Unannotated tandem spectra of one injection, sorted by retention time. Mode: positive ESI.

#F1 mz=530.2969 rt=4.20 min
strong (>30%): 229.1544 530.2960
medium (5-30%): 116.0698 120.0776 146.0289 213.1176 227.1158 229.0798 235.1180 254.2123 271.1081 296.0696 344.2023 528.2571

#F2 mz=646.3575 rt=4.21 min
strong (>30%): 116.0689 229.1544 259.1783 263.1419 344.1891 360.1843 361.1870 646.3621
medium (5-30%): 207.1133 287.1758 319.1407 383.2271 461.2683 644.0100

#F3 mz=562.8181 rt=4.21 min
strong (>30%): 171.1472 172.1524 199.1194 199.1477 211.1329 215.1323 227.1048 229.1532 230.1098 263.1359 342.1777 344.1770 345.1862 427.2624

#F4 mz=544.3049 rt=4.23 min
strong (>30%): 116.0700 229.1541
medium (5-30%): 148.0667 215.1351 230.1520 233.1416 245.1267 247.1170 255.1064 261.1453 308.2276 412.2127 507.9991 541.3561

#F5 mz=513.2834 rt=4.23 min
strong (>30%): 171.1504 217.1325 229.1522 245.0672 245.1130 282.0958 283.1005 399.2213
medium (5-30%): 198.1087 326.2069 342.1790 342.2499 343.2057 370.2413

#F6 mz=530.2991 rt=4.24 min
strong (>30%): 185.1263 229.1510 300.1375
medium (5-30%): 195.1065 199.1437 215.1343 227.1521 229.1115 230.1051 230.1577 246.1081 284.1341 326.1917 348.1672

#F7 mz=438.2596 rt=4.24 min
strong (>30%): 116.0710 210.1080 323.1949
medium (5-30%): 86.0925 117.0806 143.1169 157.0655 180.0921 182.1052 187.1109 232.1557 250.1720 322.0935 323.1354

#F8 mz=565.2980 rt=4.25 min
strong (>30%): 193.0975 221.0922 230.1132
medium (5-30%): 116.0609 118.0884 222.0934 223.0921 226.1153 229.1535 231.1188 344.1812 446.2005 455.2504 468.2351

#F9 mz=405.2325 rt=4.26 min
strong (>30%): 227.1077 244.1257
medium (5-30%): 120.0519 132.0776 147.0514 161.0771 163.1016 211.1721 229.1562 245.1140 257.1256 293.1191 331.7162 389.2303

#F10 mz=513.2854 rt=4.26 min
strong (>30%): 130.0648 160.1150 171.1463 199.1429 215.1373 229.1508 239.1151 245.1160 266.0807 273.1915 301.1824 342.1998 427.2735
medium (5-30%): 116.0748

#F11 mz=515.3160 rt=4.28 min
strong (>30%): 160.1128 215.1407 216.1375 229.1584 245.1068 273.1918 282.0915 301.1914
medium (5-30%): 174.1321 255.0758 274.2075 373.1730 414.2180 427.2801

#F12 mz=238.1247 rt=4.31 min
strong (>30%): 105.0352 115.0787 123.0439 163.0741 181.0960 208.0824
medium (5-30%): 162.8887 204.0877

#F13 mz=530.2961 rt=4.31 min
strong (>30%): 229.1537 530.2998
medium (5-30%): 105.0191 116.0656 155.0847 208.1730 211.0853 215.1508 234.1054 255.0963 264.1658 302.1508 376.2238 527.2722

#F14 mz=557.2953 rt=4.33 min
strong (>30%): 245.1119
medium (5-30%): 116.0674 120.0731 160.1147 215.1322 229.1529 264.1356 285.0655 312.1739 326.2056 344.2008 352.0961 360.1848 455.2752

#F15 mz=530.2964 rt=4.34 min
strong (>30%): 229.1530 366.2021 530.2933
medium (5-30%): 116.0734 183.1471 188.1047 224.0594 230.1586 338.2315 355.0987 359.2091 377.2209 400.1918 528.2147

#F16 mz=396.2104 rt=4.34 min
strong (>30%): 229.1542 353.1362
medium (5-30%): 183.1483 258.0571 325.1385 326.1435
weak (<5%): 96.0469 117.0719 151.9123 223.1586 244.1335 251.1111 258.1215 288.1213

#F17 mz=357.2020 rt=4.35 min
strong (>30%): 229.1598 247.1152 248.1251 275.1139
medium (5-30%): 116.0683 121.0815 132.1033 164.1112 191.0555 223.1204 264.1669 270.1005 276.1309 339.1771

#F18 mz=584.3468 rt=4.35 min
strong (>30%): 99.0680 183.1491 211.1503 215.1398 227.1397 229.1454 243.1494 244.1303 255.1082 310.1526 368.1856 370.2035 528.2677 584.3403

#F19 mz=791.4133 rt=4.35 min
strong (>30%): 229.1537 258.0626 325.1423 326.1411 353.1337 791.4158
medium (5-30%): 183.1471 211.1467 230.1584 240.0493 326.2072 354.1359 439.2971 563.2675

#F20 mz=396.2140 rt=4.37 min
strong (>30%): 229.1515 258.0658 325.1471 353.1314
medium (5-30%): 116.0677 132.0809 162.0538 207.0791 230.1607 240.0458 274.1379 332.1013 347.1125 394.1498

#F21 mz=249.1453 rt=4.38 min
strong (>30%): 249.1428
medium (5-30%): 91.0561 177.1203 200.1755

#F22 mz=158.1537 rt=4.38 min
strong (>30%): 158.1529
medium (5-30%): 102.0914

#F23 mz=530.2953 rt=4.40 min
strong (>30%): 229.1520 530.2951
medium (5-30%): 109.0725 155.0825 169.0957 173.0902 202.1349 231.1671 257.0992 283.1113 296.1072 377.2211 447.2350 448.2061

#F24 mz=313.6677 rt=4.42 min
strong (>30%): 116.0687 273.1348 301.1271
medium (5-30%): 117.0745 152.1426 183.1540 188.0193 206.0507 211.1449 231.0790 231.1176 273.0918 274.1422 302.1302

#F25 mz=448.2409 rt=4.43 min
strong (>30%): 221.0878 235.1436 448.2382
medium (5-30%): 102.0572 116.0710 125.0743 132.0988 169.0880 186.1346 208.1102 249.1040 313.1761 348.1988 349.1728

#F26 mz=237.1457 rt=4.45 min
strong (>30%): 126.1271 163.0737 210.1533
medium (5-30%): 231.1813

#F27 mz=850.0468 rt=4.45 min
strong (>30%): 808.0142 850.0519
medium (5-30%): 132.1032 229.1464 245.1178 254.9732 342.1941 383.1924 471.9611 563.9648 564.9732 583.9630 675.9800 809.0135

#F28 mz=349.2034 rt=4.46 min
strong (>30%): 229.1524 231.1210 259.1183
medium (5-30%): 86.0971 132.1102 194.0654 210.0961 211.1387 229.1158 230.1531 252.1996 263.1504 295.2216 349.2018

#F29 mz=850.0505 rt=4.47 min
strong (>30%): 807.9978 850.0551
medium (5-30%): 227.9246 229.1576 263.1399 299.9219 319.9297 320.9286 333.6810 360.1955 563.9771 675.9839 808.9835 809.0337

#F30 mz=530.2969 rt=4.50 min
strong (>30%): 116.0730 229.1528 376.2324 530.2998
medium (5-30%): 101.0736 106.0472 217.1286 229.1111 266.1637 271.1623 277.0196 326.1327 354.1979 369.1814

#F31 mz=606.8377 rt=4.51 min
strong (>30%): 344.1831
medium (5-30%): 116.0721 199.1053 227.1050 229.1149 229.1515 245.1122 259.1712 261.1317 326.1746 342.1808 345.2107 583.3131 605.2830

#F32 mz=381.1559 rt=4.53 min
strong (>30%): 381.1547
medium (5-30%): 105.0331 118.0878 229.1542 231.1251 273.1352
weak (<5%): 106.0395 198.0091 206.0501 214.1013 230.1214 251.1336 301.1295 323.1104

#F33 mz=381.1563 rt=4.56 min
strong (>30%): 273.1402 381.1563
medium (5-30%): 105.0350 141.0874 146.0348 195.0909 199.1098 204.1167 206.0531 214.1093 229.1506 244.1407 348.1834 379.2589

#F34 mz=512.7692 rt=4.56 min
strong (>30%): 229.1412 245.1087 295.1593
medium (5-30%): 116.0687 199.1274 211.1143 217.1360 244.1458 283.1305 296.1659 296.1964 342.1744 394.2519 453.1895

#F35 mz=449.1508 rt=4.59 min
strong (>30%): 337.0257 393.0861 449.1513
medium (5-30%): 129.0591 169.0959 169.1030 188.1332 192.0869 234.0897 283.1745 312.7704 338.0139 394.0936 403.1769

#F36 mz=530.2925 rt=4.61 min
strong (>30%): 229.1575 376.2087
medium (5-30%): 127.0894 231.1141 239.0896 239.1169 246.1927 318.0961 364.1569 386.1572 414.1795 462.2287 471.2299 490.2421

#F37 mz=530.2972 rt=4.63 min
strong (>30%): 229.1542
medium (5-30%): 171.1070 195.1192 227.1380 229.0932 230.1620 231.1654 245.1173 249.1677 255.1002 302.1453 309.1582 326.1268 528.2271

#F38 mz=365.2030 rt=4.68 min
strong (>30%): 365.2030
medium (5-30%): 153.0530 179.1115 190.1566 229.1577 230.1108 244.1595 265.1341 267.0991 268.0841 277.1774 300.2171 309.2730 363.1696

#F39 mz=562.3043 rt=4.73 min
strong (>30%): 118.0816 295.1628 344.1807
medium (5-30%): 227.1024 229.1162 229.1516 245.1344 296.1698 338.1412 342.1798 343.1781 345.1921 486.2617 539.2883

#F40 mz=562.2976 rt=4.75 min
strong (>30%): 199.1391 227.0898 229.1515 245.1292 263.1277 295.1614 296.2021 310.1370 342.1548 344.1823 345.1855 358.2145 455.2519 542.3095

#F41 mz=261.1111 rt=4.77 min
strong (>30%): 98.0602 120.0753 162.0915 219.0177 219.1084 237.1155 253.1349 258.1107

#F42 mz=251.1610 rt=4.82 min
strong (>30%): 251.1577
weak (<5%): 194.0953 233.0231

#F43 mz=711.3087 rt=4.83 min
strong (>30%): 229.1543 308.1057 336.0911 483.1655
medium (5-30%): 245.1080 267.0280 290.1566 309.0505 309.1068 344.1411 352.1649 403.0777 511.2096 711.3080

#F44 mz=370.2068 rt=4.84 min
strong (>30%): 211.1389 229.1572 273.1354 301.1276
medium (5-30%): 116.0715 188.0346 188.0572 205.0866 206.0476 227.1111 247.1683 277.0762 335.6675 368.2169

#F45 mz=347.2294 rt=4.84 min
strong (>30%): 200.1656
medium (5-30%): 129.0384 154.1584 200.1055 201.1682 253.1156 285.1887 314.1318 347.2285
weak (<5%): 120.0824 197.1183 309.1177 327.2077 331.2689

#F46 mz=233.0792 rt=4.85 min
strong (>30%): 233.0794
medium (5-30%): 132.1397 217.1440

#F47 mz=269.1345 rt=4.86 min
strong (>30%): 269.1328
medium (5-30%): 123.1168
weak (<5%): 189.1409 199.1708 228.0280 229.2133 237.0677 237.1954 245.0703 265.0530

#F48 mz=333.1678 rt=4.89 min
strong (>30%): 333.1714
medium (5-30%): 173.1282 174.0882 220.1320 275.0797 279.2301 289.1908 291.1144 293.0901 315.1952
weak (<5%): 220.1010

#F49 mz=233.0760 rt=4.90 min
strong (>30%): 233.0744
medium (5-30%): 193.0889 201.1210 209.1005

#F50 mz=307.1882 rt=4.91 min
strong (>30%): 307.1910
medium (5-30%): 115.0698 125.1120 163.1089 191.0277 249.1499 262.0843 269.1292 273.1258 280.2041 305.1712 305.2054

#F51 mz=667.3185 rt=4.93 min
strong (>30%): 264.1113 292.1075
medium (5-30%): 265.1166 293.1100
weak (<5%): 167.0592 185.0719 294.1152

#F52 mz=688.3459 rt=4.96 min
strong (>30%): 183.1465 211.1426 268.0714 326.2066 335.1479 363.1463 573.2836
medium (5-30%): 250.0597 269.0742 327.2081 336.1531 460.1977 574.2898 688.3358

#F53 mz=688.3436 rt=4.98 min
strong (>30%): 211.1434 268.0707 326.2071 335.1473 363.1433 573.2748
medium (5-30%): 183.1483 250.0612 269.0703 326.1635 327.2113 336.1539 364.1489 460.1959

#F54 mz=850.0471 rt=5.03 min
strong (>30%): 807.9354 808.0109 850.0598
medium (5-30%): 236.9589 257.1289 276.9744 299.9348 326.2086 375.1326 409.2518 411.9820 451.9565 748.7245 809.0032

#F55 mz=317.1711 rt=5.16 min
strong (>30%): 175.1425 201.0634 221.2159 261.2120 270.9353 271.0919 271.2770 281.2082 308.1735 314.1710 315.0994
medium (5-30%): 243.2048

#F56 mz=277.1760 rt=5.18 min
strong (>30%): 277.1794
medium (5-30%): 199.1525 202.1125 211.1499 230.0060 233.1120 237.1147 245.0312 260.1079
weak (<5%): 261.0476

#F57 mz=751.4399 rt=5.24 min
strong (>30%): 437.1890
medium (5-30%): 335.2199 337.2342 438.2022 439.2041 711.9688
weak (<5%): 117.0776 263.1268 284.8354 289.1821 437.1179 627.3660 670.0029

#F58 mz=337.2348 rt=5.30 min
strong (>30%): 337.2362
medium (5-30%): 167.1139 182.0695 186.1571 244.1349 261.1494 271.2046 283.8921 300.1984 315.0628 331.1058 335.1671 335.2191

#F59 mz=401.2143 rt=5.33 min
strong (>30%): 229.1558 363.1451
medium (5-30%): 85.0303 195.0020 229.1225 230.1578 250.0660 256.2575 267.0888 268.0811 319.8739 335.1506 345.2816 364.1483

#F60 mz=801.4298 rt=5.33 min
strong (>30%): 229.1557 335.1541 439.2910 573.2865
medium (5-30%): 185.1592 211.1403 250.0608 268.0678 336.1472 363.1527 439.2332 440.2975 460.1354 460.1971

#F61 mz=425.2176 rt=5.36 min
strong (>30%): 266.1317 280.1451 425.2150
medium (5-30%): 144.0675 167.0583 181.0866 185.0743 212.0798 213.0691 281.1515 294.1232 308.1329 309.1292 423.3132

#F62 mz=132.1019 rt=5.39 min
strong (>30%): 86.0958 132.1004

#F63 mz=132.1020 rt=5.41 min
strong (>30%): 132.1010
medium (5-30%): 86.0958

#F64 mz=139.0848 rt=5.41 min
strong (>30%): 139.0860
medium (5-30%): 121.0775

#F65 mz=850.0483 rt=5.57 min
strong (>30%): 675.9707 807.9977 850.0538
medium (5-30%): 235.1173 299.8958 299.9282 328.9684 411.9254 414.2787 431.9324 543.8605 563.9644 807.9474 809.0158

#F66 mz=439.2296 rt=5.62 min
strong (>30%): 280.1423
medium (5-30%): 167.0608 212.0453 212.0866 213.0609 225.0904 260.9380 274.1895 281.1224 308.1429 388.1400 395.2367 437.1972 437.3112

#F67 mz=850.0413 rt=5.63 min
strong (>30%): 807.9980 850.0462
medium (5-30%): 99.9834 139.0707 181.0978 245.9357 246.9265 248.9216 348.1015 411.9487 471.9702 676.0075 807.9218 809.0074

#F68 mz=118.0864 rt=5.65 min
strong (>30%): 118.0869

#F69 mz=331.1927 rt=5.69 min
strong (>30%): 331.1889
medium (5-30%): 97.0979 199.0443 295.1614 295.2214 329.1632

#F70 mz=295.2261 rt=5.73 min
strong (>30%): 221.1168 277.1858
medium (5-30%): 163.0746 165.0422 221.0783 222.1209 249.2309 258.2053 259.0507 277.1465 277.2117 291.9931 293.1186 293.2104

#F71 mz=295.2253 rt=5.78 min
strong (>30%): 295.2256
medium (5-30%): 115.0193 137.0829 155.1048 188.0926 221.1203 252.1651 255.2235 277.2225 293.2012

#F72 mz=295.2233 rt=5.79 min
strong (>30%): 295.2189
medium (5-30%): 99.0578 139.0650 141.0977 163.1073 197.1231 235.0195 239.1346 252.9011 254.8977 276.0961 277.2076 288.8958 293.2103

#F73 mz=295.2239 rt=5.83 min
strong (>30%): 295.2209
medium (5-30%): 84.0452 164.0406 164.9326 165.9333 230.8888 236.0123 252.1678 255.2440 277.2143 293.1290 293.2109
weak (<5%): 255.2259 256.1190

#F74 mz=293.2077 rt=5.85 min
strong (>30%): 293.2068
medium (5-30%): 81.0714 125.0599 277.1886 277.2169 291.1940
weak (<5%): 221.1139 233.0768 275.1718

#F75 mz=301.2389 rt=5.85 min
strong (>30%): 301.2399
medium (5-30%): 91.0553 95.0814 106.0128 154.1324 165.1234 248.2094 265.1795 283.1819 295.0552 299.1812

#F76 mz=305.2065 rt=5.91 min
strong (>30%): 305.2084
medium (5-30%): 91.0401 212.2365 246.0636 303.1542
weak (<5%): 272.9996

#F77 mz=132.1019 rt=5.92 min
strong (>30%): 86.0972 132.1042
medium (5-30%): 87.1012 121.9183

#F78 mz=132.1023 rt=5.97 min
strong (>30%): 132.1011
medium (5-30%): 86.0985

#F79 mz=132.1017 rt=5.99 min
strong (>30%): 86.0968 132.1011

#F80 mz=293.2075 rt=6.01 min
strong (>30%): 221.1161 293.2063
medium (5-30%): 119.0323 173.0877 195.1167 203.1021 233.0249 246.9273 249.2097 251.1209 273.1715 277.1736 291.2061
weak (<5%): 176.0662

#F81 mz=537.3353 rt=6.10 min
strong (>30%): 198.8872 202.1282 228.9168 236.9789 242.2874 261.1176 293.1675 308.7582 333.0983 375.1597 384.7338 396.7585 417.3509 431.1201

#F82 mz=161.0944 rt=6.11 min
strong (>30%): 161.0672 161.0955
medium (5-30%): 160.6846 161.3268

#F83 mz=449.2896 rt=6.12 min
strong (>30%): 449.2872
medium (5-30%): 136.0752 142.9434 192.8455 196.8646 217.1910 222.8821 267.1203 293.2092 310.1764 337.1192 357.2215 385.7604 447.2498

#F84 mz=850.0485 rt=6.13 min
strong (>30%): 807.9934
medium (5-30%): 231.9078 248.9201 314.9987 339.9540 413.9211 449.9309 652.2186 675.9487 807.9343 808.0681 808.9611 809.0107 850.0583

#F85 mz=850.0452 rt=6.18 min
strong (>30%): 245.9382 807.9977 850.0439
medium (5-30%): 177.0257 319.9384 339.9537 340.9342 411.9382 412.0129 655.9724 675.9555 675.9931 694.0175 808.9878

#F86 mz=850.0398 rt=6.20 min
strong (>30%): 807.9920
medium (5-30%): 195.1132 248.9149 251.0745 331.8245 334.0617 347.0051 421.8492 471.9709 579.2136 655.8583 675.9917 809.0109 850.0304

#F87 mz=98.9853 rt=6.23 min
strong (>30%): 98.9840
medium (5-30%): 98.0409 99.3484

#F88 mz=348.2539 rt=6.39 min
strong (>30%): 120.0813 166.0840 167.0818 348.2532
medium (5-30%): 121.0834 229.1178 289.1650 302.8778
weak (<5%): 286.8313

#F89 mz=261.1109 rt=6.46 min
strong (>30%): 244.8811

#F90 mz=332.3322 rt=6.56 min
strong (>30%): 240.2702 332.3354
medium (5-30%): 254.0653 313.2336

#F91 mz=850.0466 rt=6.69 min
strong (>30%): 808.0048 850.0409
medium (5-30%): 225.9177 258.9568 293.1956 319.9327 322.9302 427.2133 466.1486 583.9749 670.9845 675.9963 807.9200 808.9907

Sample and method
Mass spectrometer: maXis
Sample: material: bacterial culture supernatant extract; extract: methanol; medium: Tryptic Soy Broth; run type: medium control; setting: healthy human skin isolate
Study: Staphylococcus healthy skin isolates
